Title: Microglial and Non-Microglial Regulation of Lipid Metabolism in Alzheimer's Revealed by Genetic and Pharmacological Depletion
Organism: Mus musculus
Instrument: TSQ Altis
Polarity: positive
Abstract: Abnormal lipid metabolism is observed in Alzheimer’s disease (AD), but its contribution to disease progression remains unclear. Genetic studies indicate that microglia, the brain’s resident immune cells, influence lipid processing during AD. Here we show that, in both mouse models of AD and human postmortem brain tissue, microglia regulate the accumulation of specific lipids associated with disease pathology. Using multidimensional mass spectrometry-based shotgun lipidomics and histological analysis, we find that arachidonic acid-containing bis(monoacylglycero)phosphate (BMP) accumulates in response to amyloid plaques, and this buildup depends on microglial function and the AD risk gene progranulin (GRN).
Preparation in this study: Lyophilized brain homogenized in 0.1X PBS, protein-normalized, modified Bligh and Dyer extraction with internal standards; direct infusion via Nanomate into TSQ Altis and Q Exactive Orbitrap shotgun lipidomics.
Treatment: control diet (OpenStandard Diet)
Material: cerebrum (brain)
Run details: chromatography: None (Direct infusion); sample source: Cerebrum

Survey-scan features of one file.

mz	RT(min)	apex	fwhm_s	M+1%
563.7	0.10	2.7e5	5	-
916.0	0.12	2.7e5	14	-
688.8	0.15	2.8e5	8	-
710.3	0.17	1.0e6	9	-
931.6	0.18	2.4e5	11	-
934.5	0.22	2.5e5	13	-
877.4	0.23	2.9e5	18	-
617.1	0.23	2.4e5	17	-
657.6	0.25	2.7e5	13	-
712.1	0.27	3.6e5	10	-
961.8	0.27	2.5e5	18	-
905.3	0.27	2.5e5	22	-
974.7	0.27	2.4e5	15	-
707.0	0.28	2.6e5	8	-
878.3	0.30	3.1e5	7	-
583.2	0.30	2.7e5	44	-
822.7	0.32	7.5e5	22	-
645.2	0.32	2.5e5	6	-
731.5	0.33	6.6e5	312	-
923.2	0.33	2.5e5	19	86
633.0	0.33	2.4e5	13	-
886.0	0.35	2.6e5	15	-
921.9	0.35	2.4e5	17	-
826.9	0.37	4.4e5	5	-
953.5	0.37	2.9e5	11	-
937.1	0.37	2.6e5	26	-
954.2	0.37	2.5e5	15	-
931.9	0.37	2.5e5	38	79
687.4	0.38	4.0e5	21	-
905.6	0.38	3.2e5	44	-
928.4	0.38	2.9e5	45	-
657.3	0.38	2.4e5	21	-
915.4	0.40	2.9e5	11	-
943.0	0.40	2.7e5	31	-
934.5	0.40	2.5e5	20	-
868.1	0.40	2.4e5	29	-
981.5	0.40	2.4e5	15	-
946.4	0.40	2.4e5	10	-
572.6	0.42	5.5e5	12	-
731.8	0.42	3.5e5	7	-
729.3	0.42	3.1e5	6	-
874.4	0.43	2.7e5	17	-
908.8	0.43	2.4e5	37	-
718.7	0.45	3.5e5	11	-
895.8	0.45	2.7e5	7	-
867.7	0.45	2.4e5	9	-
825.0	0.47	3.2e5	7	-
872.8	0.47	2.7e5	19	-
974.5	0.47	2.6e5	291	-
883.7	0.47	2.6e5	22	-
917.5	0.47	2.4e5	16	-
896.9	0.48	3.2e5	22	-
689.3	0.48	2.8e5	25	-
921.0	0.48	2.8e5	275	-
982.4	0.48	2.7e5	23	-
997.9	0.48	2.6e5	33	-
912.0	0.50	2.6e5	11	-
940.0	0.50	2.4e5	10	-
690.2	0.52	3.2e5	17	-
824.1	0.52	2.9e5	13	-
973.0	0.52	2.7e5	25	-
719.5	0.53	3.0e5	286	-
575.1	0.53	3.0e5	11	-
880.5	0.53	2.7e5	17	-
572.3	0.53	2.6e5	9	-
858.1	0.53	2.6e5	8	-
545.2	0.53	2.4e5	38	-
927.2	0.53	2.4e5	29	-
621.1	0.55	2.9e5	14	-
978.8	0.55	2.8e5	11	-
977.9	0.55	2.5e5	19	-
852.3	0.55	2.4e5	15	-
716.4	0.57	3.3e5	12	-
867.2	0.57	2.4e5	7	-
973.6	0.58	2.7e5	29	-
934.1	0.58	2.4e5	12	-
945.0	0.58	2.4e5	45	-
677.2	0.60	4.8e5	4	-
947.0	0.60	2.5e5	6	-
883.0	0.60	2.5e5	7	-
825.4	0.62	3.7e5	9	-
885.6	0.62	2.9e5	13	-
871.2	0.62	2.8e5	9	-
998.8	0.62	2.7e5	50	-
967.3	0.62	2.4e5	18	64
688.8	0.63	3.1e5	28	-
951.1	0.63	2.7e5	17	-
992.7	0.63	2.7e5	12	-
882.3	0.63	2.6e5	9	-
989.9	0.63	2.4e5	16	-
916.3	0.63	2.4e5	20	-
862.3	0.63	2.4e5	9	-
718.8	0.65	2.5e5	10	-
987.2	0.65	2.4e5	5	-
859.7	0.67	3.0e5	30	-
888.2	0.67	2.8e5	6	-
994.8	0.67	2.7e5	275	-
914.1	0.68	3.8e5	10	-
878.3	0.68	3.1e5	7	-
957.9	0.68	2.5e5	23	-
